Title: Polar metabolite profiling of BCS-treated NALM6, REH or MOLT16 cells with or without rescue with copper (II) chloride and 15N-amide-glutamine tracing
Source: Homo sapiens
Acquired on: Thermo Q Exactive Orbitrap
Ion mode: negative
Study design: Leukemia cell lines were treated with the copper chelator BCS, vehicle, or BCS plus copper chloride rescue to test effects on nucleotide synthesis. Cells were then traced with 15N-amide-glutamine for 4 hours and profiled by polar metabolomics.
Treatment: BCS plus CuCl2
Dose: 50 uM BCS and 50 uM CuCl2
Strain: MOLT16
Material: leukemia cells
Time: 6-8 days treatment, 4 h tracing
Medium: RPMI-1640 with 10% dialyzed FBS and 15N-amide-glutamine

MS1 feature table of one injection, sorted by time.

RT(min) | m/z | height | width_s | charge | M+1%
7.27 | 359.111 | 1.8e5 | 11 | - | -
7.27 | 415.100 | 1.6e5 | 10 | - | -
7.27 | 149.037 | 1.6e5 | 9 | - | -
7.27 | 353.073 | 1.5e5 | 9 | - | -
7.27 | 202.042 | 1.5e5 | 6 | - | -
7.27 | 523.076 | 1.5e5 | 10 | - | -
7.27 | 436.046 | 1.5e5 | 8 | - | -
7.27 | 395.046 | 1.5e5 | 10 | - | -
7.27 | 274.038 | 1.5e5 | 6 | - | -
7.27 | 141.032 | 1.5e5 | 13 | - | -
7.27 | 237.062 | 1.4e5 | 11 | - | -
7.29 | 284.042 | 1.4e5 | 15 | - | -
7.29 | 142.016 | 1.0e6 | 12 | - | -
7.29 | 241.021 | 9.9e5 | 10 | 1 | 19
7.29 | 153.069 | 9.2e5 | 12 | - | -
7.29 | 217.036 | 8.4e5 | 10 | - | -
7.29 | 150.003 | 7.7e5 | 12 | - | -
7.29 | 273.074 | 6.6e5 | 13 | 1 | 14
7.29 | 187.026 | 3.8e5 | 12 | - | -
7.29 | 192.053 | 3.2e5 | 12 | - | -
7.29 | 124.006 | 2.8e5 | 10 | - | -
7.29 | 579.002 | 2.7e5 | 10 | - | -
7.29 | 202.037 | 2.7e5 | 13 | - | -
7.29 | 439.046 | 2.5e5 | 9 | 1 | 15
7.29 | 204.052 | 2.4e5 | 9 | - | -
7.29 | 336.066 | 2.3e5 | 10 | - | -
7.29 | 189.042 | 1.9e5 | 9 | - | -
7.29 | 577.117 | 1.5e5 | 10 | - | -
7.29 | 142.052 | 1.4e5 | 12 | - | -
7.31 | 313.105 | 4.8e5 | 10 | - | -
7.31 | 381.971 | 2.2e5 | 7 | - | -
7.32 | 124.000 | 2.2e6 | 12 | 1 | 6
7.32 | 120.072 | 7.5e5 | 21 | - | -
7.32 | 140.001 | 7.4e5 | 12 | - | -
7.32 | 287.042 | 5.5e5 | 12 | - | -
7.32 | 518.965 | 5.1e5 | 7 | 1 | 23
7.32 | 197.032 | 4.6e5 | 12 | - | -
7.32 | 116.037 | 4.1e5 | 13 | - | -
7.32 | 135.058 | 3.9e5 | 29 | - | -
7.32 | 201.983 | 3.8e5 | 13 | - | -
7.32 | 133.016 | 3.7e5 | 15 | - | -
7.32 | 126.021 | 3.6e5 | 20 | - | -
7.32 | 121.043 | 3.0e5 | 12 | - | -
7.32 | 301.068 | 2.8e5 | 9 | - | -
7.32 | 273.062 | 2.8e5 | 18 | - | -
7.32 | 291.975 | 2.5e5 | 16 | - | -
7.32 | 493.066 | 2.5e5 | 11 | - | -
7.32 | 263.042 | 2.4e5 | 11 | - | -
7.32 | 201.089 | 2.4e5 | 25 | - | -
7.32 | 125.026 | 2.3e5 | 43 | - | -
7.32 | 73.030 | 2.1e5 | 23 | - | -
7.32 | 139.053 | 2.0e5 | 16 | - | -
7.32 | 386.093 | 2.0e5 | 11 | - | -
7.32 | 292.068 | 2.0e5 | 13 | - | -
7.32 | 423.059 | 1.9e5 | 9 | - | -
7.32 | 292.012 | 1.9e5 | 10 | - | -
7.32 | 417.049 | 1.9e5 | 9 | - | -
7.32 | 212.058 | 1.8e5 | 29 | - | -
7.32 | 169.016 | 1.8e5 | 18 | - | -
7.32 | 280.069 | 1.6e5 | 9 | - | -
7.32 | 333.028 | 1.6e5 | 6 | - | -
7.32 | 479.086 | 1.5e5 | 4 | - | -
7.32 | 433.044 | 1.4e5 | 7 | - | -
7.34 | 431.095 | 1.8e6 | 12 | 1 | 19
7.34 | 335.063 | 1.5e6 | 11 | - | -
7.34 | 373.023 | 3.0e5 | 11 | - | -
7.34 | 504.082 | 2.3e5 | 7 | 1 | 14
7.34 | 239.032 | 1.5e5 | 6 | - | -
7.34 | 161.011 | 2.0e6 | 10 | - | -
7.34 | 275.022 | 1.4e6 | 10 | 1 | 6
7.34 | 361.023 | 1.4e6 | 7 | 1 | 12
7.34 | 201.053 | 6.4e5 | 22 | - | -
7.34 | 231.052 | 5.7e5 | 14 | - | -
7.34 | 141.021 | 4.8e5 | 12 | - | -
7.34 | 171.043 | 4.6e5 | 12 | - | -
7.34 | 307.068 | 4.5e5 | 13 | 1 | 17
7.34 | 353.037 | 4.3e5 | 8 | - | -
7.34 | 187.099 | 4.1e5 | 15 | - | -
7.34 | 274.026 | 3.4e5 | 8 | - | -
7.34 | 245.031 | 3.3e5 | 11 | - | -
7.34 | 319.049 | 3.2e5 | 11 | - | -
7.34 | 360.027 | 3.2e5 | 7 | - | -
7.34 | 115.042 | 2.9e5 | 75 | - | -
7.34 | 408.048 | 2.8e5 | 8 | - | -
7.34 | 102.028 | 2.7e5 | 13 | - | -
7.34 | 188.021 | 2.3e5 | 10 | - | -
7.34 | 283.094 | 2.3e5 | 10 | - | -
7.34 | 203.057 | 2.0e5 | 12 | - | -
7.34 | 319.068 | 1.8e5 | 12 | - | -
7.34 | 257.031 | 1.7e5 | 9 | - | -
7.34 | 180.032 | 1.4e5 | 13 | - | -
7.37 | 586.993 | 2.2e6 | 3 | 1 | 22
7.37 | 110.993 | 1.7e6 | 6 | - | -
7.37 | 275.980 | 1.4e6 | 3 | - | -
7.37 | 122.993 | 1.4e6 | 6 | - | -
7.37 | 273.977 | 1.2e6 | 3 | 1 | 19
7.37 | 272.003 | 1.1e6 | 3 | - | -
7.37 | 303.975 | 1.0e6 | 3 | - | -
7.37 | 409.044 | 9.2e5 | 18 | - | -
7.37 | 394.944 | 8.8e5 | 4 | - | -
7.37 | 231.990 | 6.2e5 | 4 | - | -
7.37 | 367.007 | 5.4e5 | 3 | - | -
7.37 | 261.981 | 4.8e5 | 3 | - | -
7.37 | 395.174 | 3.7e5 | 6 | - | -
7.37 | 131.000 | 3.4e5 | 9 | - | -
7.37 | 229.017 | 3.2e5 | 3 | - | -
7.37 | 255.063 | 2.9e5 | 20 | - | -
7.37 | 594.982 | 2.5e5 | 6 | 1 | 33
7.37 | 191.011 | 2.3e5 | 9 | - | -
7.37 | 140.037 | 2.3e5 | 46 | - | -
7.37 | 154.964 | 2.2e5 | 6 | - | -
7.37 | 104.036 | 2.0e5 | 7 | - | -
7.37 | 394.764 | 2.0e5 | 4 | - | -
7.37 | 171.141 | 2.0e5 | 51 | - | -
7.37 | 197.978 | 1.6e5 | 21 | - | -
7.37 | 306.967 | 1.4e5 | 3 | - | -
7.39 | 593.960 | 4.6e5 | 12 | 1 | 24
7.39 | 315.017 | 4.5e5 | 6 | - | -
7.39 | 296.476 | 3.2e5 | 9 | - | -
7.39 | 314.021 | 1.9e5 | 4 | - | -
7.39 | 200.058 | 1.6e5 | 15 | - | -
7.42 | 85.030 | 2.3e6 | 13 | - | -
7.42 | 405.029 | 9.4e5 | 7 | 1 | 12
7.42 | 126.907 | 7.4e5 | 13 | - | -
7.42 | 294.994 | 5.5e5 | 12 | - | -
7.42 | 113.998 | 4.0e5 | 10 | - | -
7.42 | 317.052 | 2.6e5 | 16 | - | -
7.42 | 217.017 | 1.8e5 | 12 | - | -
7.42 | 274.482 | 1.7e5 | 12 | - | -
7.42 | 387.821 | 1.7e5 | 12 | - | -
7.42 | 406.993 | 1.6e5 | 12 | - | -
7.42 | 381.042 | 1.4e5 | 8 | - | -
7.42 | 316.740 | 1.4e5 | 4 | - | -
7.42 | 619.039 | 1.4e5 | 7 | - | -
7.44 | 278.013 | 5.6e5 | 12 | - | -
7.44 | 343.029 | 1.7e5 | 9 | - | -
7.44 | 121.031 | 5.5e5 | 112 | - | -
7.44 | 219.052 | 2.8e5 | 19 | - | -
7.44 | 151.063 | 1.8e5 | 12 | - | -
7.44 | 425.004 | 1.6e5 | 12 | - | -
7.47 | 322.004 | 7.1e5 | 15 | 1 | 20
7.47 | 465.070 | 2.1e5 | 17 | - | -
7.48 | 244.047 | 2.4e5 | 14 | - | -
7.49 | 99.009 | 2.0e6 | 7 | - | -
7.49 | 114.058 | 1.4e6 | 9 | - | -
7.49 | 106.042 | 5.1e5 | 6 | - | -
7.49 | 245.972 | 5.0e5 | 4 | - | -
7.49 | 272.003 | 4.5e5 | 4 | - | -
7.49 | 191.030 | 2.8e5 | 6 | - | -
7.49 | 144.032 | 2.5e5 | 32 | - | -
7.49 | 277.944 | 2.0e5 | 4 | - | -
7.49 | 82.041 | 1.8e5 | 43 | - | -
7.49 | 245.079 | 1.7e5 | 12 | - | -
7.49 | 158.047 | 1.7e5 | 19 | - | -
7.51 | 303.975 | 4.7e5 | 4 | - | -
7.51 | 408.060 | 2.8e5 | 4 | - | -
7.51 | 261.073 | 2.3e5 | 6 | - | -
7.51 | 351.979 | 2.2e5 | 6 | - | -
7.51 | 588.991 | 1.5e5 | 15 | - | -
7.51 | 289.030 | 1.4e6 | 12 | 1 | 13
7.51 | 242.029 | 1.3e6 | 13 | 1 | 19
7.51 | 790.939 | 1.3e6 | 6 | - | -
7.51 | 167.006 | 1.1e6 | 53 | - | -
7.51 | 273.977 | 6.9e5 | 3 | - | -
7.51 | 275.980 | 6.7e5 | 3 | - | -
7.51 | 228.997 | 5.2e5 | 15 | 1 | 19
7.51 | 166.056 | 3.4e5 | 67 | - | -
7.51 | 230.068 | 3.3e5 | 57 | - | -
7.51 | 298.003 | 3.3e5 | 12 | 1 | 6
7.51 | 261.981 | 2.9e5 | 3 | - | -
7.51 | 232.974 | 2.6e5 | 3 | - | -
7.51 | 233.982 | 2.5e5 | 3 | - | -
7.51 | 189.092 | 2.4e5 | 15 | - | -
7.51 | 143.036 | 2.2e5 | 31 | - | -
7.51 | 196.980 | 2.1e5 | 7 | - | -
7.51 | 309.985 | 1.9e5 | 4 | - | -
7.51 | 233.156 | 1.8e5 | 53 | - | -
7.51 | 205.988 | 1.8e5 | 4 | - | -
7.51 | 242.983 | 1.7e5 | 3 | - | -
7.51 | 207.024 | 1.7e5 | 32 | - | -
7.51 | 261.996 | 1.4e5 | 6 | - | -
7.53 | 319.988 | 2.6e5 | 14 | - | -
7.53 | 389.074 | 1.8e5 | 12 | - | -
7.54 | 304.037 | 1.9e6 | 14 | - | -
7.54 | 265.057 | 1.6e6 | 15 | 1 | 10
7.54 | 397.042 | 1.5e6 | 12 | 1 | 19
7.54 | 460.079 | 8.3e5 | 7 | - | -
7.54 | 453.090 | 6.4e5 | 17 | 1 | 24
7.54 | 303.037 | 5.0e5 | 31 | - | -
7.54 | 113.026 | 4.5e5 | 48 | - | -
7.54 | 152.037 | 4.0e5 | 38 | - | -
7.54 | 487.096 | 2.9e5 | 19 | - | -
7.54 | 245.040 | 2.8e5 | 12 | - | -
7.54 | 469.085 | 2.1e5 | 15 | 1 | 25
7.54 | 475.071 | 1.8e5 | 17 | - | -
7.54 | 137.026 | 1.7e5 | 47 | - | -
7.54 | 372.972 | 1.6e5 | 15 | - | -
7.54 | 213.079 | 1.6e5 | 26 | - | -
7.56 | 153.021 | 5.8e5 | 29 | - | -
7.56 | 301.068 | 2.2e5 | 16 | - | -
